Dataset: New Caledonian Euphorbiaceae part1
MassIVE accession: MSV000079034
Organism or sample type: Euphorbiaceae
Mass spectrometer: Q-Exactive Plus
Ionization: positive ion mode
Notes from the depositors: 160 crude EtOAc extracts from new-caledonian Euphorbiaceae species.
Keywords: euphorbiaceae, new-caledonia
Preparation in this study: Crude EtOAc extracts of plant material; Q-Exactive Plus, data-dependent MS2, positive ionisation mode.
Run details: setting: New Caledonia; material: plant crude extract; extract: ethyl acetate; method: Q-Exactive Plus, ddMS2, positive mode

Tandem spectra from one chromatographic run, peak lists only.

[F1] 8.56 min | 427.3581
55.0550: 24
57.0707: 13
69.0706: 39
71.0862: 10
81.0705: 20
83.0861: 100
95.0861: 6
97.1017: 13
107.0859: 6
109.1016: 5
121.1013: 4
135.1173: 3
147.1171: 3
149.1330: 3
159.1169: 4
175.1119: 4
409.3464: 7
427.3573: 14

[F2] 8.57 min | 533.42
69.0705: 5
81.0705: 16
83.0858: 9
93.0703: 12
95.0859: 15
107.0858: 14
109.1013: 10
119.0858: 6
121.1012: 9
123.1168: 6
133.1007: 9
135.1168: 9
147.1165: 10
161.1327: 5
173.1325: 5
189.1646: 5
201.1637: 5
533.4191: 100

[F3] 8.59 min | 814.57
81.0704: 3
95.0857: 3
447.2169: 5
461.2332: 8
462.2377: 5
507.2776: 9
508.2786: 4
534.2626: 23
535.2701: 100
536.2735: 47
537.2767: 5

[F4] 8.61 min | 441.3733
69.0705: 27
81.0705: 61
93.0702: 29
95.0860: 100
107.0857: 49
109.1015: 82
119.0854: 28
121.1016: 66
123.1172: 32
133.1010: 26
135.1170: 52
137.1321: 25
145.1015: 25
147.1165: 26
149.1328: 33
161.1324: 33
177.1633: 44
203.1790: 27

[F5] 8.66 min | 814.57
63.8868: 5
81.0705: 3
435.2539: 3
447.2174: 5
461.2334: 9
462.2384: 6
507.2785: 8
508.2812: 4
534.2637: 25
535.2711: 100
536.2748: 50
537.2796: 5

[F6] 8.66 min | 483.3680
57.0706: 4
67.0551: 1
69.0707: 2
71.0862: 5
81.0705: 5
85.1019: 1
89.0604: 33
93.0703: 2
95.0863: 8
105.0707: 2
107.0862: 4
109.1016: 6
119.0860: 2
121.1015: 2
133.0862: 10
135.1171: 2
177.1123: 1
483.3667: 100

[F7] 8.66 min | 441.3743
69.0706: 31
81.0705: 58
95.0860: 93
107.0861: 54
109.1014: 100
119.0858: 31
121.1013: 74
123.1171: 39
133.1013: 40
135.1174: 48
147.1169: 40
149.1326: 37
161.1326: 24
163.1485: 26
175.1480: 27
177.1636: 53
189.1639: 22
203.1790: 27

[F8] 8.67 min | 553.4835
55.0550: 36
57.0706: 35
67.0549: 49
69.0705: 68
81.0704: 100
83.0860: 72
89.0601: 31
93.0703: 26
95.0859: 100
97.0652: 21
97.1016: 54
107.0858: 36
109.1015: 56
121.1015: 50
123.1169: 24
133.1012: 21
135.1169: 42
149.1326: 33

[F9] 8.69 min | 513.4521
55.0549: 27
57.0707: 20
67.0548: 8
69.0705: 23
71.0860: 16
81.0704: 22
83.0860: 100
85.1016: 11
89.0602: 26
93.0702: 5
95.0860: 19
97.1015: 11
109.1015: 10
111.0807: 40
121.1013: 7
129.0912: 35
133.0859: 9
149.1325: 4

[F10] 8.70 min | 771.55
63.9960: 12
95.0859: 4
109.1014: 3
349.1986: 88
350.2029: 8
771.5536: 100

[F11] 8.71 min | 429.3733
57.0706: 43
69.0705: 57
71.0861: 45
81.0704: 100
83.0859: 33
85.1016: 32
95.0859: 88
97.1015: 31
107.0857: 30
109.1014: 51
121.1014: 30
123.1169: 27
157.1010: 34
159.1165: 45
165.0908: 31
175.1116: 62
411.3618: 59
429.3720: 89

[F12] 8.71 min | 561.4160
145.0283: 36
177.0545: 100
178.0582: 5

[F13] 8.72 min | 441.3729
69.0705: 33
81.0704: 53
83.0858: 26
93.0706: 32
95.0860: 100
97.1015: 25
107.0857: 59
109.1015: 87
119.0856: 33
121.1017: 59
133.1014: 34
135.1171: 60
137.1326: 27
147.1172: 37
149.1326: 39
161.1322: 25
175.1487: 29
177.1636: 35

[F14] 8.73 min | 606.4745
81.0703: 6
93.0703: 5
95.0857: 4
121.1015: 3
145.0282: 23
177.0548: 100
178.0588: 4
273.0839: 4
576.0418: 3

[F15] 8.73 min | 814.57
69.0705: 3
81.0704: 4
95.0863: 3
435.2541: 3
447.2181: 4
461.2339: 8
462.2385: 6
507.2780: 9
508.2805: 4
534.2634: 23
535.2707: 100
536.2743: 45
537.2753: 4

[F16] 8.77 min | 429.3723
57.0705: 23
69.0703: 14
71.0861: 19
81.0704: 18
83.0859: 8
85.1016: 12
95.0857: 19
109.1013: 13
149.0959: 13
159.1160: 7
163.1117: 14
165.0908: 100
175.1113: 12
177.0908: 12
191.1061: 13
205.1222: 14
311.2950: 8
411.3632: 8

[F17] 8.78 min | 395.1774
57.0708: 4
89.0606: 5
95.0865: 3
98.0973: 100
99.1006: 3
182.1551: 16
311.1189: 53
312.1211: 4

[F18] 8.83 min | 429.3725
57.0705: 22
69.0703: 8
71.0861: 14
81.0703: 9
83.0860: 7
85.1017: 11
95.0858: 10
109.1014: 6
149.0959: 11
163.1115: 15
164.0835: 11
165.0909: 100
166.0945: 6
175.1122: 7
177.0909: 16
191.1063: 15
205.1223: 13
311.2940: 8

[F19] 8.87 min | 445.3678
55.0549: 33
57.0705: 73
69.0704: 100
71.0862: 40
81.0703: 64
83.0861: 61
85.1017: 23
93.0704: 28
95.0856: 46
97.1018: 41
111.1171: 23
121.1014: 29
139.0753: 75
151.0755: 24
163.1482: 23
165.0910: 82
179.0703: 25
203.1068: 27

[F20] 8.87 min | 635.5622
55.0549: 21
57.0705: 22
63.9758: 52
67.0549: 50
69.0705: 36
79.0547: 19
81.0704: 96
83.0861: 33
93.0701: 28
95.0859: 100
97.1018: 22
107.0858: 41
109.1015: 46
121.1013: 64
123.1168: 23
133.1010: 20
135.1169: 39
261.2217: 24

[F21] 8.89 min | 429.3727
57.0707: 16
69.0705: 7
71.0862: 14
81.0704: 7
83.0860: 4
85.1016: 8
95.0860: 9
109.1015: 4
149.0961: 9
163.1118: 14
164.0838: 7
165.0911: 100
166.0942: 6
175.1120: 4
177.0910: 12
189.1280: 4
191.1065: 14
205.1224: 12

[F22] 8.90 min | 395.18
57.0705: 5
89.0601: 4
98.0967: 100
134.0959: 4
182.1538: 16
311.1169: 53
312.1178: 5
323.2571: 5
395.1751: 4

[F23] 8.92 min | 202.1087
79.0294: 4
93.0449: 5
120.0556: 14
121.0640: 4
134.0715: 4
145.1010: 4
161.0820: 100
162.0873: 4
179.0926: 5
202.1086: 11

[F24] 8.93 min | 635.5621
57.0705: 23
67.0548: 53
69.0705: 31
81.0704: 89
83.0860: 30
91.0547: 15
93.0703: 33
95.0859: 100
97.1017: 20
107.0861: 23
109.1016: 35
119.0856: 17
121.1015: 46
123.1166: 23
135.1168: 34
145.1012: 18
147.1166: 18
261.2213: 19

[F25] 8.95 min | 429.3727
57.0705: 20
69.0705: 6
71.0861: 14
81.0703: 8
83.0858: 5
85.1016: 10
95.0858: 9
109.1013: 6
149.0960: 11
163.1116: 15
164.0829: 7
165.0908: 100
166.0942: 7
175.1113: 7
177.0907: 14
191.1064: 16
205.1218: 12
219.1376: 5

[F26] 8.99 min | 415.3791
57.0706: 67
63.9553: 13
63.9589: 50
67.0548: 16
69.0706: 26
71.0862: 71
81.0704: 46
83.0860: 23
85.1017: 52
89.0600: 8
93.0702: 14
95.0860: 55
97.1017: 23
109.1011: 28
150.0676: 22
151.0754: 100
177.0913: 13
191.1068: 27

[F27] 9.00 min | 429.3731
57.0705: 17
69.0704: 5
71.0861: 14
81.0703: 4
85.1016: 8
95.0858: 5
149.0959: 10
163.1116: 12
164.0828: 3
165.0909: 100
166.0943: 6
175.1116: 4
177.0909: 12
191.1064: 17
205.1221: 11
219.1376: 3

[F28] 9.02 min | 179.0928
56.0138: 23
68.0500: 4
95.0608: 29
96.0559: 4
97.0400: 17
97.0762: 4
110.0714: 5
120.0557: 5
136.0870: 7
137.0822: 100
138.0855: 5
138.1025: 4
161.0816: 3
161.1322: 3
162.1022: 4
179.0934: 14

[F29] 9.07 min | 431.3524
57.0705: 36
69.0705: 15
71.0861: 28
81.0704: 10
83.0860: 11
85.1016: 18
95.0858: 12
151.0752: 32
164.0831: 10
165.0549: 13
165.0910: 54
166.0942: 16
167.0701: 100
177.0910: 11
179.0700: 10
193.0859: 15
203.1066: 10
207.1013: 15

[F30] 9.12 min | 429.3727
57.0706: 18
69.0705: 5
71.0861: 15
81.0704: 6
85.1016: 9
95.0860: 6
109.1014: 4
149.0960: 11
163.1117: 17
164.0832: 5
165.0910: 100
166.0943: 7
175.1118: 7
177.0910: 13
187.1120: 4
191.1066: 14
205.1223: 13
219.1379: 5
